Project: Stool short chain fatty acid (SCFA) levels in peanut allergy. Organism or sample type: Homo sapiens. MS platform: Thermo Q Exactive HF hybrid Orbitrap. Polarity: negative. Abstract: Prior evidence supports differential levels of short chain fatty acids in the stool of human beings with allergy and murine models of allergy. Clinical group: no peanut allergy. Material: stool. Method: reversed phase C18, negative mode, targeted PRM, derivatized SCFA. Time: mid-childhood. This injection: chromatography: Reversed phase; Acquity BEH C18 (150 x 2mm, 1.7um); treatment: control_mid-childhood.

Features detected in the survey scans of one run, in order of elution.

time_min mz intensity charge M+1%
5.29 179.0346 6.9e3 - -
5.29 227.9129 6.4e3 - -
5.29 211.9924 6.4e3 - -
5.29 358.8204 6.0e3 - -
5.29 433.8723 8.7e3 - -
5.29 262.8927 7.7e3 - -
5.29 154.0139 5.8e3 - -
5.29 181.9468 5.6e3 - -
5.30 200.9979 6.2e3 - -
5.30 222.9158 6.1e3 - -
5.30 174.9970 7.3e3 - -
5.30 363.8702 6.2e3 - -
5.30 301.9349 5.4e3 - -
5.31 191.9307 6.2e3 - -
5.31 157.9306 5.8e3 - -
5.31 308.9168 7.7e3 - -
5.31 169.0501 6.1e3 - -
5.31 153.0550 5.6e3 - -
5.32 172.8315 6.6e3 - -
5.32 214.0486 5.8e3 - -
5.32 312.0845 2.3e4 - -
5.32 252.9970 7.1e3 - -
5.32 318.8755 7.0e3 - -
5.32 195.9243 7.0e3 - -
5.32 156.9246 7.0e3 - -
5.33 174.8285 5.9e3 - -
5.33 233.8564 5.9e3 - -
5.33 202.9182 6.0e3 - -
5.34 235.9898 1.9e4 - -
5.34 161.9351 5.7e3 - -
5.34 175.8868 6.6e3 - -
5.34 237.8881 5.9e3 - -
5.34 222.9063 5.7e3 - -
5.35 269.0060 5.8e3 - -
5.35 304.0904 8.7e3 - -
5.35 291.8752 7.1e3 - -
5.35 186.8923 6.6e3 - -
5.36 307.9169 8.5e3 - -
5.36 249.9642 6.8e3 - -
5.36 311.8755 9.2e3 - -
